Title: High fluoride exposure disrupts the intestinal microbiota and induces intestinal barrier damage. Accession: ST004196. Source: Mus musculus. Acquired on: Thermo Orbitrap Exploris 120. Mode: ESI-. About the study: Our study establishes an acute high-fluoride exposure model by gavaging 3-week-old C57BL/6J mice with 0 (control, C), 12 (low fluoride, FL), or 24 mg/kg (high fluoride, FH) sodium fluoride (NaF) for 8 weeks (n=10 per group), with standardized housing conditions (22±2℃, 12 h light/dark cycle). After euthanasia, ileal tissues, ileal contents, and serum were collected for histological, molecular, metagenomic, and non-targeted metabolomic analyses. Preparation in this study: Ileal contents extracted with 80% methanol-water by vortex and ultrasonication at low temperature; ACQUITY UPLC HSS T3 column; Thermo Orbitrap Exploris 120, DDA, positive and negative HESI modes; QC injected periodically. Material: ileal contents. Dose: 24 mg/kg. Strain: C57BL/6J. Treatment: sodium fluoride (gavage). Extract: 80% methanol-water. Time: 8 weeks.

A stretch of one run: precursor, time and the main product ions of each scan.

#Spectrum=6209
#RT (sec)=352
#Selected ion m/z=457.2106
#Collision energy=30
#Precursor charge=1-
162.839	7%
164.836	6%
235.084	3%
279.233	5%
393.194	100%
394.197	3%
457.216	8%

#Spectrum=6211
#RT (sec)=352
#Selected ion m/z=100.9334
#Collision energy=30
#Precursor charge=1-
99.926	1%
100.933	100%

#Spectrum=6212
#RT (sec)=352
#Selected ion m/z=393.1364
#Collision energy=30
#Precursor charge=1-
99.926	27%
100.933	33%
116.928	78%
263.200	7%
313.127	13%
331.137	22%
349.145	7%
357.117	25%
375.126	45%
393.135	100%

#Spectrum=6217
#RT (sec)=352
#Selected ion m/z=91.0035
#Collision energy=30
44.998	100%

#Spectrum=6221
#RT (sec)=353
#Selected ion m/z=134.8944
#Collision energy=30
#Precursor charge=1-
117.918	1%
134.894	100%

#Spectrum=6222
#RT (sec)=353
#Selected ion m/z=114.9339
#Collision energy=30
97.931	2%
99.926	4%
114.934	100%

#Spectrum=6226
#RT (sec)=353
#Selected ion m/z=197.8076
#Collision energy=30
160.842	23%
162.839	62%
197.808	100%

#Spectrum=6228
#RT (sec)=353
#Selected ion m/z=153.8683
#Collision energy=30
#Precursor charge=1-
153.868	100%

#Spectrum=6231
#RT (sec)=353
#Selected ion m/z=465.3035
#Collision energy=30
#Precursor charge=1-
96.960	7%
465.303	100%

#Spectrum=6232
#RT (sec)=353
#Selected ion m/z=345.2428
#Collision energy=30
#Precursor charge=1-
59.014	29%
107.087	25%
147.117	28%
201.164	54%
207.140	23%
247.170	57%
275.168	26%
283.242	74%
327.231	73%
345.246	100%

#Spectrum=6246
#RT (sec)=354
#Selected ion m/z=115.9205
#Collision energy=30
99.926	4%
115.920	100%

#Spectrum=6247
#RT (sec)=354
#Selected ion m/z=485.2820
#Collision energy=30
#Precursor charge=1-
53.921	5%
53.926	2%
100.933	1%
116.929	1%
441.300	1%
485.284	100%

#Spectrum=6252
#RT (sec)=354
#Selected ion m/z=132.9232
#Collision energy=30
100.933	24%
115.920	100%
116.920	3%
132.923	39%

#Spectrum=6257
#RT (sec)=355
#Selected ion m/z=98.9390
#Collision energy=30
97.931	1%
98.907	1%
98.939	100%
99.009	1%

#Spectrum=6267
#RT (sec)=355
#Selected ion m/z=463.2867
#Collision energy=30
78.959	2%
96.960	15%
140.011	3%
152.995	1%
196.038	6%
197.040	1%
265.253	1%
266.256	1%
405.230	7%
463.288	100%

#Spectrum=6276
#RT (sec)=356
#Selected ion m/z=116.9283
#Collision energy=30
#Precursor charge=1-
99.926	2%
116.928	100%

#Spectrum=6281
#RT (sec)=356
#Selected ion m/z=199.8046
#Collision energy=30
99.926	1%
162.839	43%
164.836	39%
199.804	100%

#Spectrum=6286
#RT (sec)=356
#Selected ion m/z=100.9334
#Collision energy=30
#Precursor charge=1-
99.926	1%
100.933	100%

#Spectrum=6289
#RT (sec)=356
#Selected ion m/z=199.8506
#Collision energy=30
99.926	5%
162.839	100%
164.836	93%
199.850	29%

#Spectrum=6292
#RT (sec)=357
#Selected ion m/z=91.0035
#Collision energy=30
44.998	100%

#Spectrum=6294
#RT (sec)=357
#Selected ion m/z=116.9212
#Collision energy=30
99.926	100%

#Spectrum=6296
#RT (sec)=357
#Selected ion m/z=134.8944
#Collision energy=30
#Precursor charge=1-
134.867	3%
134.894	100%
134.916	1%
134.921	1%

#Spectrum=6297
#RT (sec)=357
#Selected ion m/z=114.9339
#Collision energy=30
41.998	1%
71.014	1%
97.931	2%
99.926	6%
114.934	100%

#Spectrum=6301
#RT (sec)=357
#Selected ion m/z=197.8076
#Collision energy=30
160.842	24%
162.839	65%
197.808	100%

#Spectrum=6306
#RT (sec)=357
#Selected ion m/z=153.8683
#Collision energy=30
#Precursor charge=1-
153.835	1%
153.868	100%
153.901	1%

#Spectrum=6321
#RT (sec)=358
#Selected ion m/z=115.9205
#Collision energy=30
99.926	4%
115.920	100%

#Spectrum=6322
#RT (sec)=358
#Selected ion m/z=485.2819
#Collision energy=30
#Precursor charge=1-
53.921	4%
100.933	1%
116.929	1%
412.135	2%
485.281	100%

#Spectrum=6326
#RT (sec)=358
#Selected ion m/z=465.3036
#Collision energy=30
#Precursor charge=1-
96.960	8%
465.303	100%

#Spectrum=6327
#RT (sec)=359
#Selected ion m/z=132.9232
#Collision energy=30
100.933	25%
115.920	100%
116.921	3%
132.923	42%

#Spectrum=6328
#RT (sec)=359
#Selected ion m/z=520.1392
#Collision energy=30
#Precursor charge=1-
125.873	11%
127.870	19%
155.884	4%
157.881	6%
170.889	2%
409.136	48%
410.139	6%
411.133	100%
482.167	4%
484.163	9%

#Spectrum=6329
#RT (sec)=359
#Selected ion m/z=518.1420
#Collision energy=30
125.873	21%
155.883	7%
168.891	2%
177.010	1%
407.141	1%
409.136	100%
410.141	2%
482.166	8%

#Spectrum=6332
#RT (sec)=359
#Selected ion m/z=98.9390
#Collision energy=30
97.931	1%
98.908	1%
98.939	100%
98.964	1%
99.009	1%

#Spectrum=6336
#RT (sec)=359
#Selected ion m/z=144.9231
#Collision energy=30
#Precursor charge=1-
100.933	100%
101.934	2%
116.928	1%
144.923	2%

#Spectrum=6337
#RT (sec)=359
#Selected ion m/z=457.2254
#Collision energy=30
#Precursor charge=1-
100.933	100%
101.934	2%
116.928	3%
154.944	3%
162.839	1%
172.955	10%
177.040	2%
279.232	3%
383.188	1%
409.205	1%

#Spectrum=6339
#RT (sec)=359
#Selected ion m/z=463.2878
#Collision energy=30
96.960	16%
140.011	1%
152.996	2%
196.037	2%
196.980	1%
197.039	1%
327.234	1%
405.231	15%
419.244	1%
463.288	100%

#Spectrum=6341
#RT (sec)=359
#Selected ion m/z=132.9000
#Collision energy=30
100.933	22%
115.920	100%
116.920	3%
132.900	51%

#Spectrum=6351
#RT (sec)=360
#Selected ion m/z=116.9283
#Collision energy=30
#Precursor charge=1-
99.926	1%
116.928	100%

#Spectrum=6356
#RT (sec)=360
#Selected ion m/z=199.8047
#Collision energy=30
99.926	1%
162.839	43%
164.836	40%
199.805	100%

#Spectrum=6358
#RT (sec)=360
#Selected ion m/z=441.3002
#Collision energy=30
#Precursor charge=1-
100.933	1%
155.952	1%
164.070	1%
351.161	1%
353.180	3%
397.308	1%
441.300	100%

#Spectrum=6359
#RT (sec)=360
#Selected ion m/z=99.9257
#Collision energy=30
83.931	2%
96.960	1%
99.926	100%

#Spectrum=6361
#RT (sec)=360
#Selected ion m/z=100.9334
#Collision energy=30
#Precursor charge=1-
99.926	1%
100.933	100%

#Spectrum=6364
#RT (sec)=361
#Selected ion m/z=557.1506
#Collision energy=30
80.965	7%
116.929	3%
128.035	3%
164.072	4%
184.864	2%
200.858	100%
201.859	2%
278.224	4%
389.181	2%
539.443	4%

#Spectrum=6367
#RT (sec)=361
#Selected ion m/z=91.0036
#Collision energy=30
44.998	100%

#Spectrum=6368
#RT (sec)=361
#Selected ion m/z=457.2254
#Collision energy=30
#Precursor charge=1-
100.933	100%
101.934	44%
116.928	3%
154.944	3%
160.842	6%
162.839	22%
172.954	9%
173.955	5%
410.206	3%
414.311	2%

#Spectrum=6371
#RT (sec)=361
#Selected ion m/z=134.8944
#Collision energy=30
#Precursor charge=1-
134.868	2%
134.894	100%
134.916	1%
134.921	1%

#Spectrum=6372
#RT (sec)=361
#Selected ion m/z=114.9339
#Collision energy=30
41.998	1%
97.931	2%
99.926	4%
114.934	100%

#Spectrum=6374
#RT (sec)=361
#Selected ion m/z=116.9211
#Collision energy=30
99.926	100%

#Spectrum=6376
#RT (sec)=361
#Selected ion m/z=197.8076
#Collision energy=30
160.842	23%
162.839	63%
197.808	100%

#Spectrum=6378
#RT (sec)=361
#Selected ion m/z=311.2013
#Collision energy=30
149.097	18%
311.201	100%

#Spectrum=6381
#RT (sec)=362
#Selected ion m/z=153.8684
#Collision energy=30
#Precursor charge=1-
153.835	1%
153.868	100%
153.901	1%

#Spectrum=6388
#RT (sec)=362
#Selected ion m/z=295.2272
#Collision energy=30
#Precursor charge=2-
85.795	1%
127.354	1%
134.894	19%
144.923	1%
195.139	2%
227.301	1%
276.820	3%
277.216	4%
292.559	1%
295.227	100%

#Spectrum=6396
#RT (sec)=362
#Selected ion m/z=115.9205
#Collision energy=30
99.926	3%
115.920	100%

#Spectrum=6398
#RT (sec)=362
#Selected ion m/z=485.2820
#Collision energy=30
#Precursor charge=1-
53.921	4%
100.933	1%
116.929	1%
127.870	1%
160.841	1%
320.269	1%
411.134	1%
412.137	4%
413.131	1%
485.281	100%

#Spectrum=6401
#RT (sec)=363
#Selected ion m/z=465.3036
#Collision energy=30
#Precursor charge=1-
96.960	8%
465.303	100%

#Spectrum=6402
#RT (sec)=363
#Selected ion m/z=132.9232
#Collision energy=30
100.933	23%
115.920	100%
116.920	3%
132.923	41%

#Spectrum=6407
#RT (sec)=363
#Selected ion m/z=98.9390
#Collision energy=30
97.931	1%
98.907	1%
98.939	100%
99.009	1%

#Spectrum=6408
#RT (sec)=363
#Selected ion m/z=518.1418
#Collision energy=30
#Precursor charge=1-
125.873	19%
155.883	7%
168.891	1%
407.140	2%
409.136	100%
410.136	2%
482.165	9%

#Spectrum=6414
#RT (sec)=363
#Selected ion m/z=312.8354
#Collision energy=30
100.933	78%
144.923	28%
149.097	99%
150.100	100%
200.858	12%
267.270	5%
295.227	10%

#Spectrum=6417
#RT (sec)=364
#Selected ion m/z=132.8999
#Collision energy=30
100.933	24%
115.920	100%
116.920	3%
132.900	43%

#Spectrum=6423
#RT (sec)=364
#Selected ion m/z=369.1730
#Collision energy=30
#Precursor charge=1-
84.938	8%
99.925	4%
100.934	9%
116.928	37%
307.172	7%
323.331	3%
325.183	16%
351.162	2%
351.265	3%
369.173	100%
